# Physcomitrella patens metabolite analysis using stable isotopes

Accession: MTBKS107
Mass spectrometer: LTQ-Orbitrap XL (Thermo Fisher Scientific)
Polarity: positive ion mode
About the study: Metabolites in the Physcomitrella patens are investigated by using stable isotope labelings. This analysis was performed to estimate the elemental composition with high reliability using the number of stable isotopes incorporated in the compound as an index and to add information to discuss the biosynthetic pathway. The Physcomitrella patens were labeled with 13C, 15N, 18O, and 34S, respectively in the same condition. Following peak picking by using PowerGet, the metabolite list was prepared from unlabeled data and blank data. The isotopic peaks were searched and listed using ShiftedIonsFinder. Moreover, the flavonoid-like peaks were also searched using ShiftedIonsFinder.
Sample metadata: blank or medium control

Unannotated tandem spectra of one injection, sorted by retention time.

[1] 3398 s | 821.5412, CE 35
327.3688 / 3, 369.2291 / 3, 423.3247 / 3, 433.3886 / 3,
495.3522 / 100, 496.4628 / 10, 549.3683 / 65, 550.4802 / 9,
695.4468 / 53, 696.5665 / 8

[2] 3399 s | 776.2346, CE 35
251.0592 / 5, 267.1460 / 8, 281.2388 / 23, 355.0381 / 11,
429.0065 / 15, 444.9839 / 11, 502.8586 / 22, 519.1597 / 8,
520.3788 / 9, 521.2910 / 7, 537.8712 / 11, 740.0909 / 6,
740.7968 / 12, 759.4471 / 100

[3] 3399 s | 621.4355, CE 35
295.1875 / 12, 296.2730 / 2, 327.2492 / 8, 349.2351 / 20,
350.1954 / 4, 495.3612 / 100, 496.3494 / 21

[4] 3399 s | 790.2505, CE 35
249.0375 / 11, 251.0054 / 10, 265.1471 / 9, 267.0881 / 22,
281.0349 / 100, 297.1302 / 12, 324.9947 / 19, 341.1135 / 44,
355.0379 / 39, 370.9695 / 62, 428.9630 / 56, 444.8336 / 46,
502.8615 / 54, 740.2141 / 18

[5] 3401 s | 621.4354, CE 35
295.2682 / 19, 327.3560 / 10, 349.2204 / 16, 350.3606 / 3,
367.3425 / 2, 495.3312 / 100, 496.3444 / 26, 601.8218 / 3

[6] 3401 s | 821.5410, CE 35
327.2982 / 3, 369.2537 / 4, 423.2688 / 3, 433.3439 / 3,
495.3348 / 100, 496.4308 / 10, 549.3902 / 62, 550.4089 / 9,
695.4465 / 52, 696.5687 / 10

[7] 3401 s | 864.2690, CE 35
250.9870 / 12, 265.1609 / 5, 267.1114 / 19, 281.0164 / 31,
296.9657 / 5, 324.9694 / 9, 341.0327 / 28, 355.0305 / 100,
370.9673 / 41, 428.9850 / 26, 444.8876 / 39, 502.9133 / 13,
518.9448 / 5, 814.1554 / 10

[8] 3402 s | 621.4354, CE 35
295.1882 / 13, 296.3026 / 3, 327.2757 / 10, 349.2252 / 20,
350.3911 / 4, 369.1731 / 2, 495.3104 / 100, 496.3542 / 27

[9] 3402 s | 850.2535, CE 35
267.1673 / 18, 281.0041 / 32, 327.0446 / 10, 355.1517 / 100,
370.3779 / 12, 371.2522 / 16, 428.8755 / 21, 444.3687 / 12,
445.0793 / 15, 518.9844 / 10, 578.9421 / 24, 652.8076 / 11,
800.7136 / 10, 814.2053 / 47

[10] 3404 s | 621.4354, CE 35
295.3030 / 15, 327.3268 / 9, 328.3890 / 2, 349.2448 / 20,
350.3472 / 3, 495.2851 / 100, 496.3234 / 28, 497.3320 / 3,
601.6641 / 3

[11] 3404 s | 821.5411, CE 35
327.2645 / 3, 367.4139 / 2, 369.1804 / 6, 423.2717 / 4,
433.3930 / 3, 495.3458 / 100, 496.3776 / 10, 549.3633 / 66,
550.4676 / 8, 695.4424 / 56, 696.4805 / 10

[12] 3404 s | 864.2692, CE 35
249.1001 / 6, 251.0785 / 7, 267.0747 / 22, 281.0509 / 50,
296.8489 / 6, 325.1430 / 16, 341.1140 / 28, 355.1183 / 100,
370.8580 / 40, 414.8796 / 6, 428.9194 / 29, 445.0446 / 29,
502.9907 / 16, 814.6916 / 8

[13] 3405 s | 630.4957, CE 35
327.3171 / 100, 454.3839 / 2, 598.9340 / 15

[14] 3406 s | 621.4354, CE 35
295.2795 / 11, 327.3345 / 8, 349.2042 / 19, 350.2678 / 3,
495.3418 / 100, 496.4031 / 23, 603.5599 / 3

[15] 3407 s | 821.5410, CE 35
327.2751 / 3, 369.2746 / 5, 423.2926 / 3, 433.4393 / 3,
495.3506 / 100, 496.4511 / 12, 549.3879 / 61, 550.4595 / 9,
695.4819 / 54, 696.5530 / 10

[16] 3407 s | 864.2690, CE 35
249.0833 / 7, 251.0580 / 6, 267.0676 / 30, 281.0401 / 49,
296.9076 / 9, 325.0859 / 16, 341.0797 / 40, 355.0885 / 100,
371.0706 / 35, 428.9838 / 26, 444.9601 / 33, 502.8967 / 15,
518.8447 / 8, 814.3331 / 17

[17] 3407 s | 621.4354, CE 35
295.2211 / 15, 296.1885 / 2, 327.3021 / 8, 349.2278 / 19,
350.2906 / 4, 495.2861 / 100, 496.3646 / 26

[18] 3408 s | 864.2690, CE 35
251.0407 / 10, 267.0440 / 27, 281.0463 / 43, 325.0369 / 8,
341.0948 / 23, 355.0618 / 100, 356.0942 / 13, 370.9326 / 37,
372.0615 / 7, 428.9274 / 27, 444.8828 / 34, 502.8109 / 22,
814.4415 / 18, 815.6373 / 7

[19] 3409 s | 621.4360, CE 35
295.2131 / 14, 327.1470 / 9, 349.2967 / 20, 350.2827 / 3,
369.0998 / 3, 417.2012 / 3, 495.3560 / 100, 496.3656 / 27,
574.0549 / 7, 575.4789 / 3, 601.8290 / 4, 602.7517 / 3

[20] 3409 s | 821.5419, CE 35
327.1908 / 3, 369.3859 / 4, 423.2066 / 4, 433.3260 / 2,
495.3051 / 100, 496.2668 / 15, 549.3898 / 69, 550.4368 / 7,
695.4702 / 51, 696.4627 / 10

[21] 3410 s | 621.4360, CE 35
295.0880 / 23, 349.3185 / 25, 443.3658 / 17, 474.0170 / 19,
474.7955 / 27, 495.3209 / 100, 496.3029 / 61, 575.4280 / 15,
576.3959 / 18, 581.3582 / 34, 598.7396 / 49, 599.5401 / 41,
603.9252 / 28, 613.6129 / 19

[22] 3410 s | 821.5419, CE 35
423.4952 / 8, 495.2964 / 100, 496.4045 / 22, 549.4509 / 69,
550.3650 / 32, 551.2278 / 10, 695.3329 / 66, 696.4249 / 44,
776.0834 / 27, 786.2680 / 8, 790.3643 / 7, 798.8038 / 25,
804.2812 / 9, 813.4893 / 11

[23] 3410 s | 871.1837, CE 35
589.1736 / 5, 617.2891 / 4, 619.4187 / 5, 668.3961 / 17,
734.8860 / 3, 824.5411 / 18, 825.6414 / 100, 843.7553 / 4,
847.4211 / 5, 848.1227 / 9, 852.3885 / 17, 853.4527 / 7,
855.6043 / 68, 864.6149 / 4

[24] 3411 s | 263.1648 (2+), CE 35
242.5138 / 100

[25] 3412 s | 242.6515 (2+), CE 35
222.2156 / 100, 230.2731 / 11

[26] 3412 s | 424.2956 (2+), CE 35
222.1773 / 3, 251.3998 / 2, 259.3382 / 50, 267.5439 / 3,
288.1848 / 3, 378.5283 / 100, 398.5677 / 4, 407.2852 / 5,
407.9702 / 3, 415.5555 / 43, 443.4445 / 3

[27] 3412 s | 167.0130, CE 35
125.9906 / 100

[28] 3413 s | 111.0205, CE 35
88.1069 / 100, 97.1269 / 19, 107.9962 / 6

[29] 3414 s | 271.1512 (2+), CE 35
230.1770 / 3, 230.9618 / 3, 250.0130 / 19, 250.7685 / 100,
257.8697 / 2, 258.5116 / 5, 259.2924 / 9

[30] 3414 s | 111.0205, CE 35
83.0746 / 8, 91.9640 / 10, 97.9157 / 100, 102.1046 / 19,
107.0853 / 6

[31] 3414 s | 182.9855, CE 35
139.1055 / 13, 142.0240 / 100

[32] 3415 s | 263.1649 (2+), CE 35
175.0682 / 25, 206.8575 / 11, 217.0055 / 49, 217.9903 / 12,
218.8814 / 20, 221.9517 / 46, 234.9702 / 23, 239.7002 / 18,
242.4099 / 100, 243.3504 / 11, 245.1590 / 71, 250.8667 / 20,
253.5329 / 13, 254.2744 / 15

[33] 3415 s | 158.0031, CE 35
107.0270 / 19, 116.9870 / 100

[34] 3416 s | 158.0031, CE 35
95.0721 / 2, 97.0070 / 32, 107.0148 / 19, 113.0320 / 3,
115.0070 / 7, 116.9773 / 100, 117.9700 / 5, 129.0253 / 4

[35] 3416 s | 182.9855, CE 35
138.0123 / 2, 139.1046 / 13, 141.9973 / 100

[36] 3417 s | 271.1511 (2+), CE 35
230.0657 / 2, 250.5947 / 100, 258.9204 / 13

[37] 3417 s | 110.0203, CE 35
87.9503 / 6, 89.9288 / 100, 90.6215 / 67, 96.8340 / 3,
98.1773 / 4, 98.8446 / 22, 99.5454 / 18

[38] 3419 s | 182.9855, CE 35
139.0370 / 11, 141.9981 / 100

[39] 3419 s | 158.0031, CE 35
107.0378 / 20, 117.0460 / 100

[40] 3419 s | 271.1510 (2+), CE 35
230.0226 / 3, 250.5603 / 100, 258.8176 / 15

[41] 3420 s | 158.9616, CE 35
97.0424 / 80, 101.1377 / 2, 107.0576 / 18, 112.9990 / 6,
115.0996 / 14, 117.0644 / 100, 118.0456 / 10, 129.0931 / 10
